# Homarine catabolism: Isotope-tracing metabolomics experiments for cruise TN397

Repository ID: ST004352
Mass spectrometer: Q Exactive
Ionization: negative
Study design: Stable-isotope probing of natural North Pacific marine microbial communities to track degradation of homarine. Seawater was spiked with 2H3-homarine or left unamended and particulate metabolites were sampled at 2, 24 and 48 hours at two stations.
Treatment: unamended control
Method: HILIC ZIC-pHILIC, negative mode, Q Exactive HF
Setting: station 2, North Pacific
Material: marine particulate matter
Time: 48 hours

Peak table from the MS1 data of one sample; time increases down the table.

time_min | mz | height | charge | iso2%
12.25 | 171.138 | 5.7e4 | - | -
12.26 | 210.931 | 9.9e4 | - | -
12.26 | 205.159 | 7.0e4 | - | -
12.26 | 183.067 | 5.8e4 | - | -
12.30 | 154.946 | 2.4e5 | - | -
12.31 | 172.010 | 1.6e5 | - | -
12.31 | 503.162 | 6.8e4 | - | -
12.31 | 174.078 | 6.3e4 | - | -
12.33 | 88.039 | 5.2e5 | - | -
12.33 | 131.035 | 2.1e5 | - | -
12.33 | 166.028 | 5.2e4 | - | -
12.34 | 174.954 | 8.3e4 | - | -
12.34 | 187.987 | 5.2e4 | - | -
12.34 | 95.975 | 5.1e4 | - | -
12.34 | 188.057 | 5.0e4 | - | -
12.36 | 244.059 | 2.7e5 | - | -
12.36 | 208.934 | 2.3e5 | - | -
12.36 | 115.003 | 8.9e4 | - | -
12.36 | 154.011 | 6.6e4 | - | -
12.37 | 78.958 | 1.9e5 | - | -
12.37 | 203.067 | 9.0e4 | - | -
12.37 | 216.135 | 7.1e4 | - | -
12.37 | 168.042 | 6.9e4 | - | -
12.37 | 235.953 | 6.3e4 | - | -
12.39 | 182.058 | 1.8e5 | - | -
12.39 | 78.966 | 5.3e4 | - | -
12.40 | 76.987 | 3.0e5 | - | -
12.40 | 137.046 | 5.7e4 | - | -
12.40 | 115.050 | 5.6e4 | - | -
12.42 | 214.081 | 9.4e4 | - | -
12.43 | 173.957 | 9.5e4 | - | -
12.43 | 273.039 | 5.6e4 | - | -
12.45 | 61.027 | 8.7e4 | - | -
12.46 | 122.035 | 2.7e5 | - | -
12.46 | 61.004 | 6.9e4 | - | -
12.49 | 61.037 | 6.6e4 | - | -
12.49 | 93.045 | 5.0e4 | - | -
12.53 | 105.045 | 4.3e5 | - | -
12.53 | 61.006 | 5.8e4 | - | -
12.54 | 61.001 | 4.4e5 | - | -
12.54 | 122.035 | 3.7e5 | - | -
12.54 | 187.062 | 1.3e5 | - | -
12.54 | 173.083 | 1.3e5 | - | -
12.54 | 158.035 | 5.8e4 | - | -
12.56 | 76.969 | 4.8e5 | - | -
12.56 | 61.036 | 1.1e5 | - | -
12.56 | 274.104 | 5.5e4 | - | -
12.57 | 174.040 | 6.1e4 | - | -
12.57 | 82.960 | 5.3e4 | - | -
12.57 | 300.049 | 5.1e4 | - | -
12.59 | 306.050 | 2.0e5 | - | -
12.59 | 228.089 | 5.5e4 | - | -
12.59 | 206.952 | 5.3e4 | - | -
12.64 | 146.035 | 1.1e5 | - | -
12.64 | 213.073 | 9.1e4 | - | -
12.64 | 245.114 | 7.5e4 | - | -
12.64 | 158.046 | 6.6e4 | - | -
12.67 | 244.141 | 5.7e4 | - | -
12.67 | 134.894 | 5.3e4 | - | -
12.68 | 129.018 | 1.1e5 | - | -
12.68 | 95.975 | 5.1e4 | - | -
12.70 | 134.046 | 6.6e4 | - | -
12.71 | 122.035 | 3.9e5 | - | -
12.71 | 144.056 | 1.9e5 | - | -
12.71 | 174.067 | 7.0e4 | - | -
12.71 | 137.046 | 5.9e4 | - | -
12.71 | 204.089 | 5.8e4 | - | -
12.71 | 95.060 | 5.3e4 | - | -
12.71 | 146.054 | 5.3e4 | - | -
12.73 | 316.045 | 6.0e4 | - | -
12.76 | 61.017 | 5.7e5 | - | -
12.78 | 73.028 | 3.1e5 | - | -
12.78 | 193.071 | 1.2e5 | - | -
12.78 | 258.038 | 9.1e4 | - | -
12.79 | 61.027 | 8.4e4 | - | -
12.79 | 99.008 | 8.2e4 | - | -
12.79 | 231.098 | 7.8e4 | - | -
12.82 | 302.534 | 5.6e4 | - | -
12.84 | 167.996 | 3.5e5 | - | -
12.84 | 233.078 | 8.9e4 | - | -
12.85 | 198.053 | 8.5e4 | - | -
12.85 | 148.062 | 5.5e4 | - | -
12.87 | 101.023 | 3.3e5 | - | -
12.87 | 213.073 | 8.4e4 | - | -
12.89 | 187.062 | 1.4e5 | - | -
12.89 | 606.075 | 7.2e4 | - | -
12.90 | 82.040 | 5.7e5 | - | -
12.90 | 124.051 | 2.9e5 | - | -
12.90 | 99.019 | 2.4e5 | - | -
12.92 | 323.029 | 2.3e5 | - | -
12.93 | 275.125 | 2.2e5 | - | -
12.93 | 341.109 | 1.2e5 | - | -
12.95 | 101.023 | 4.0e5 | - | -
12.96 | 122.071 | 5.6e4 | - | -
12.99 | 61.001 | 2.8e5 | - | -
12.99 | 399.047 | 6.5e4 | - | -
12.99 | 276.989 | 6.0e4 | - | -
12.99 | 215.009 | 5.0e4 | - | -
13.01 | 86.024 | 3.7e5 | - | -
13.01 | 61.027 | 9.7e4 | - | -
13.01 | 213.089 | 6.7e4 | - | -
13.01 | 115.050 | 5.7e4 | - | -
13.04 | 61.001 | 4.8e5 | - | -
13.07 | 177.040 | 3.3e5 | - | -
13.07 | 243.018 | 5.0e4 | - | -
13.12 | 415.146 | 4.8e5 | 1 | -
13.12 | 121.059 | 6.0e4 | - | -
13.12 | 97.003 | 5.3e4 | - | -
13.12 | 139.061 | 5.0e4 | - | -
13.13 | 230.105 | 6.0e4 | - | -
13.13 | 80.011 | 5.1e4 | - | -
13.19 | 61.036 | 9.9e4 | - | -
13.23 | 76.987 | 5.4e5 | - | -
13.23 | 143.035 | 6.9e4 | - | -
13.23 | 202.119 | 5.3e4 | - | -
13.24 | 333.060 | 1.6e5 | - | -
13.24 | 199.073 | 7.4e4 | - | -
13.24 | 211.073 | 6.7e4 | - | -
13.24 | 188.094 | 6.5e4 | - | -
13.24 | 172.051 | 6.2e4 | - | -
13.24 | 118.003 | 5.8e4 | - | -
13.24 | 176.046 | 5.7e4 | - | -
13.24 | 164.065 | 5.4e4 | - | -
13.26 | 139.050 | 1.1e5 | - | -
13.26 | 346.056 | 9.0e4 | - | -
13.26 | 126.030 | 7.1e4 | - | -
13.26 | 231.049 | 5.4e4 | - | -
13.27 | 92.013 | 5.3e4 | - | -
13.27 | 172.070 | 5.1e4 | - | -
13.27 | 96.044 | 5.0e4 | - | -
13.29 | 131.035 | 6.3e5 | - | -
13.30 | 117.020 | 1.1e5 | - | -
13.30 | 93.028 | 8.3e4 | - | -
13.30 | 80.024 | 8.0e4 | - | -
13.30 | 135.970 | 5.4e4 | - | -
13.30 | 181.014 | 5.3e4 | - | -
13.30 | 123.067 | 5.2e4 | - | -
13.30 | 124.040 | 5.1e4 | - | -
13.32 | 89.023 | 2.1e5 | - | -
13.32 | 113.023 | 9.5e4 | - | -
13.32 | 274.141 | 5.6e4 | - | -
13.35 | 121.028 | 3.2e5 | - | -
13.35 | 243.018 | 6.1e4 | - | -
13.35 | 140.011 | 5.1e4 | - | -
13.36 | 194.905 | 6.2e4 | - | -
13.38 | 112.998 | 1.9e5 | - | -
13.38 | 68.024 | 1.1e5 | - | -
13.38 | 214.080 | 1.1e5 | - | -
13.38 | 82.005 | 8.2e4 | - | -
13.38 | 259.141 | 6.7e4 | - | -
13.41 | 101.060 | 1.7e5 | - | -
13.41 | 92.049 | 1.5e5 | - | -
13.41 | 229.012 | 6.4e4 | - | -
13.42 | 210.059 | 1.7e5 | - | -
13.42 | 182.012 | 9.5e4 | - | -
13.44 | 322.045 | 1.4e5 | - | -
13.44 | 61.004 | 1.1e5 | - | -
13.44 | 93.019 | 9.4e4 | - | -
13.44 | 96.019 | 8.5e4 | - | -
13.44 | 82.960 | 7.7e4 | - | -
13.44 | 347.040 | 6.7e4 | - | -
13.46 | 61.017 | 5.7e5 | - | -
13.46 | 174.078 | 1.3e5 | - | -
13.46 | 215.074 | 1.2e5 | - | -
13.46 | 84.044 | 8.2e4 | - | -
13.46 | 228.070 | 5.7e4 | - | -
13.46 | 124.059 | 5.1e4 | - | -
13.47 | 103.003 | 5.4e5 | - | -
13.47 | 110.043 | 1.4e5 | - | -
13.47 | 230.105 | 8.5e4 | - | -
13.47 | 242.105 | 5.2e4 | - | -
13.49 | 115.003 | 2.9e5 | - | -
13.50 | 94.029 | 1.7e5 | - | -
13.50 | 117.091 | 5.5e4 | - | -
13.52 | 199.062 | 7.4e4 | - | -
13.52 | 109.051 | 5.2e4 | - | -
13.55 | 118.040 | 5.5e5 | - | -
13.55 | 139.050 | 1.3e5 | - | -
13.55 | 94.040 | 9.2e4 | - | -
13.55 | 147.055 | 8.3e4 | - | -
13.55 | 149.054 | 8.1e4 | - | -
13.55 | 123.067 | 6.6e4 | - | -
13.55 | 172.070 | 6.1e4 | - | -
13.55 | 115.050 | 5.5e4 | - | -
13.55 | 123.038 | 5.2e4 | - | -
13.55 | 160.070 | 5.2e4 | - | -
13.56 | 71.013 | 1.1e5 | - | -
13.56 | 135.030 | 1.1e5 | - | -
13.56 | 141.001 | 1.1e5 | - | -
13.56 | 123.030 | 6.3e4 | - | -
13.58 | 259.023 | 9.3e4 | - | -
13.58 | 157.011 | 7.7e4 | - | -
13.58 | 156.942 | 5.3e4 | - | -
13.59 | 167.057 | 6.0e4 | - | -
13.61 | 61.001 | 5.6e5 | - | -
13.61 | 188.094 | 6.6e4 | - | -
13.61 | 135.019 | 6.4e4 | - | -
13.61 | 152.986 | 6.1e4 | - | -
13.62 | 95.024 | 6.3e5 | - | -
13.62 | 123.055 | 6.3e5 | - | -
13.62 | 157.051 | 6.2e5 | 1 | -
13.62 | 107.024 | 5.9e5 | - | -
13.62 | 124.051 | 5.5e5 | - | -
13.62 | 97.040 | 5.0e5 | - | -
13.62 | 121.040 | 4.2e5 | - | -
13.62 | 186.078 | 3.8e5 | - | -
13.62 | 116.024 | 3.4e5 | - | -
13.62 | 89.013 | 3.0e5 | - | -
13.62 | 146.035 | 2.6e5 | - | -
13.62 | 146.071 | 2.4e5 | - | -
13.62 | 120.019 | 2.0e5 | - | -
13.62 | 150.030 | 1.6e5 | - | -
13.62 | 137.046 | 1.3e5 | - | -
13.62 | 183.067 | 1.3e5 | - | -
13.62 | 185.083 | 1.2e5 | - | -
13.62 | 201.078 | 1.2e5 | - | -
13.62 | 143.035 | 1.2e5 | - | -
13.62 | 178.061 | 1.1e5 | - | -
13.62 | 93.045 | 9.1e4 | - | -
13.62 | 154.061 | 9.0e4 | - | -
13.62 | 172.051 | 8.8e4 | - | -
13.62 | 176.046 | 8.2e4 | - | -
13.62 | 200.057 | 8.1e4 | - | -
13.62 | 199.073 | 8.1e4 | - | -
13.62 | 176.057 | 7.9e4 | - | -
13.62 | 131.043 | 7.9e4 | - | -
13.62 | 132.039 | 7.6e4 | - | -
13.62 | 207.088 | 7.2e4 | - | -
13.62 | 185.046 | 6.3e4 | - | -
13.62 | 146.046 | 6.0e4 | - | -
13.62 | 137.071 | 5.6e4 | - | -
13.62 | 109.003 | 5.3e4 | - | -
13.62 | 162.030 | 5.2e4 | - | -
13.64 | 135.055 | 2.0e5 | - | -
13.64 | 72.992 | 1.5e5 | - | -
13.64 | 138.030 | 1.5e5 | - | -
13.64 | 162.078 | 1.2e5 | - | -
13.64 | 188.057 | 1.1e5 | - | -
13.64 | 61.027 | 9.9e4 | - | -
13.64 | 132.019 | 8.6e4 | - | -
13.64 | 159.030 | 8.4e4 | - | -
13.64 | 96.044 | 8.2e4 | - | -
13.64 | 177.041 | 5.8e4 | - | -
13.65 | 173.046 | 2.5e5 | - | -
13.65 | 155.035 | 8.1e4 | - | -
13.65 | 165.041 | 6.3e4 | - | -
13.67 | 75.993 | 3.1e5 | - | -
13.67 | 100.984 | 1.2e5 | - | -
13.69 | 97.003 | 6.7e4 | - | -
13.70 | 69.008 | 2.9e5 | - | -
13.70 | 160.062 | 1.3e5 | - | -
13.70 | 99.055 | 5.4e4 | - | -
13.72 | 65.997 | 3.8e5 | - | -
13.72 | 76.003 | 2.3e5 | - | -
13.72 | 89.023 | 1.6e5 | - | -
13.72 | 137.054 | 7.0e4 | - | -
13.72 | 180.077 | 6.7e4 | - | -
13.73 | 112.039 | 1.0e5 | - | -
13.75 | 289.033 | 2.0e5 | - | -
13.75 | 61.998 | 1.1e5 | - | -
13.75 | 101.034 | 8.8e4 | - | -
13.76 | 112.003 | 5.4e4 | - | -
13.76 | 116.939 | 5.2e4 | - | -
13.78 | 112.998 | 1.8e5 | - | -
13.78 | 119.060 | 1.3e5 | - | -
13.78 | 135.067 | 1.3e5 | - | -
13.78 | 204.089 | 1.1e5 | - | -
13.78 | 119.035 | 7.4e4 | - | -
13.78 | 141.030 | 5.3e4 | - | -
13.78 | 255.100 | 5.1e4 | - | -
13.79 | 110.024 | 1.0e5 | - | -
13.79 | 228.089 | 9.4e4 | - | -
13.79 | 503.162 | 5.5e4 | - | -
13.81 | 108.039 | 1.5e5 | - | -
13.81 | 191.057 | 1.0e5 | - | -
13.81 | 108.032 | 5.5e4 | - | -
13.81 | 153.030 | 5.3e4 | - | -
13.82 | 156.056 | 1.4e5 | - | -
13.82 | 158.046 | 1.3e5 | - | -
13.82 | 79.029 | 1.2e5 | - | -
13.82 | 148.062 | 8.2e4 | - | -
13.82 | 149.054 | 8.0e4 | - | -
13.82 | 239.105 | 6.8e4 | - | -
13.82 | 229.084 | 5.7e4 | - | -
13.84 | 190.974 | 1.4e5 | - | -
13.85 | 61.027 | 9.8e4 | - | -
13.85 | 219.036 | 6.0e4 | - | -
13.85 | 237.124 | 5.4e4 | - | -
13.85 | 228.070 | 5.3e4 | - | -
13.87 | 61.002 | 1.8e5 | - | -
13.87 | 241.012 | 1.5e5 | - | -
13.87 | 210.078 | 1.3e5 | - | -
13.87 | 211.073 | 7.6e4 | - | -
13.87 | 241.084 | 7.0e4 | - | -
13.87 | 115.014 | 6.6e4 | - | -
13.87 | 226.073 | 5.6e4 | - | -
13.87 | 156.041 | 5.0e4 | - | -
13.88 | 171.067 | 5.6e5 | - | -
13.88 | 86.024 | 5.4e5 | - | -
13.88 | 175.062 | 4.4e5 | 1 | -
13.88 | 147.067 | 3.9e5 | - | -
13.88 | 187.062 | 2.1e5 | - | -
13.88 | 108.056 | 2.0e5 | - | -
13.88 | 140.046 | 1.8e5 | - | -
13.88 | 202.073 | 1.6e5 | - | -
13.88 | 104.024 | 1.5e5 | - | -
13.88 | 225.089 | 1.3e5 | - | -
13.88 | 191.093 | 1.1e5 | - | -
13.88 | 213.089 | 9.8e4 | - | -
13.88 | 117.045 | 9.4e4 | - | -
13.88 | 146.054 | 9.1e4 | - | -
13.88 | 196.062 | 8.3e4 | - | -
13.88 | 129.030 | 7.6e4 | - | -
13.88 | 164.065 | 6.1e4 | - | -
13.88 | 158.054 | 5.5e4 | - | -
13.88 | 91.039 | 5.3e4 | - | -
13.88 | 215.093 | 5.2e4 | - | -
13.88 | 203.057 | 5.1e4 | - | -
13.90 | 124.051 | 4.9e5 | - | -
13.90 | 179.055 | 4.4e5 | 1 | -
13.90 | 149.046 | 3.0e5 | - | -
13.90 | 87.019 | 1.2e5 | - | -
13.90 | 151.062 | 1.1e5 | - | -
13.90 | 203.093 | 9.7e4 | - | -
13.90 | 188.094 | 6.9e4 | - | -
13.90 | 83.993 | 6.3e4 | - | -
13.90 | 219.088 | 6.1e4 | - | -
13.90 | 119.048 | 5.8e4 | - | -
13.90 | 135.038 | 5.1e4 | - | -
13.90 | 168.041 | 5.0e4 | - | -
13.92 | 125.071 | 6.5e4 | - | -
13.92 | 92.013 | 6.1e4 | - | -
13.92 | 242.105 | 5.3e4 | - | -
13.93 | 99.008 | 6.0e4 | - | -
13.93 | 150.959 | 5.3e4 | - | -
13.95 | 127.050 | 1.3e5 | - | -
13.95 | 132.029 | 8.9e4 | - | -
13.96 | 85.003 | 5.0e4 | - | -
13.96 | 175.035 | 5.0e4 | - | -
13.98 | 134.071 | 2.0e5 | - | -
13.99 | 191.975 | 5.6e4 | - | -
13.99 | 151.070 | 5.4e4 | - | -
14.01 | 213.073 | 8.0e4 | - | -
14.04 | 61.027 | 9.4e4 | - | -
14.05 | 134.981 | 1.5e5 | - | -
14.07 | 61.017 | 6.5e5 | - | -
14.07 | 99.008 | 5.1e4 | - | -
14.12 | 140.965 | 1.1e5 | - | -
14.13 | 61.027 | 8.3e4 | - | -
14.15 | 200.986 | 7.5e4 | - | -
14.16 | 148.961 | 2.0e5 | - | -
14.18 | 124.050 | 3.8e5 | - | -
14.18 | 164.082 | 1.1e5 | - | -
14.18 | 205.073 | 8.9e4 | - | -
14.18 | 151.050 | 7.7e4 | - | -
14.18 | 362.051 | 6.9e4 | - | -
14.18 | 214.081 | 6.8e4 | - | -
14.18 | 199.062 | 5.5e4 | - | -
14.19 | 115.006 | 6.7e4 | - | -
14.19 | 97.003 | 5.6e4 | - | -
14.19 | 93.019 | 5.5e4 | - | -
14.21 | 172.976 | 7.8e4 | - | -
14.22 | 102.055 | 8.9e4 | - | -
14.24 | 110.043 | 1.7e5 | - | -
14.24 | 176.046 | 6.9e4 | - | -
14.24 | 99.055 | 5.3e4 | - | -
14.24 | 108.032 | 5.1e4 | - | -
14.25 | 124.051 | 4.6e5 | - | -
14.25 | 168.980 | 2.0e5 | - | -
14.25 | 126.030 | 7.1e4 | - | -
14.25 | 137.071 | 5.6e4 | - | -
14.27 | 259.023 | 1.3e5 | - | -
14.28 | 132.983 | 4.5e5 | - | -
14.28 | 133.984 | 1.5e5 | - | -
14.31 | 149.054 | 6.6e4 | - | -
14.33 | 91.021 | 2.4e5 | - | -
14.33 | 132.029 | 5.1e4 | - | -
14.35 | 76.990 | 3.3e5 | - | -
14.35 | 223.046 | 1.4e5 | - | -
14.35 | 115.029 | 1.2e5 | - | -
14.35 | 142.040 | 9.3e4 | - | -
14.35 | 132.039 | 5.6e4 | - | -
14.36 | 192.972 | 7.4e4 | - | -
14.36 | 122.071 | 6.6e4 | - | -
14.36 | 109.051 | 5.1e4 | - | -
14.39 | 206.952 | 1.1e5 | - | -
14.39 | 85.040 | 8.0e4 | - | -
14.39 | 93.000 | 5.0e4 | - | -
14.41 | 100.003 | 9.8e4 | - | -
14.42 | 167.057 | 5.7e4 | - | -
14.42 | 123.030 | 5.5e4 | - | -
14.42 | 177.041 | 5.5e4 | - | -
14.42 | 199.073 | 5.1e4 | - | -
14.44 | 93.020 | 8.7e4 | - | -
14.44 | 83.993 | 6.0e4 | - | -
14.44 | 237.089 | 5.9e4 | - | -
14.44 | 96.019 | 5.6e4 | - | -
14.44 | 126.019 | 5.4e4 | - | -
14.47 | 134.054 | 5.2e4 | - | -
14.48 | 665.215 | 7.4e4 | - | -
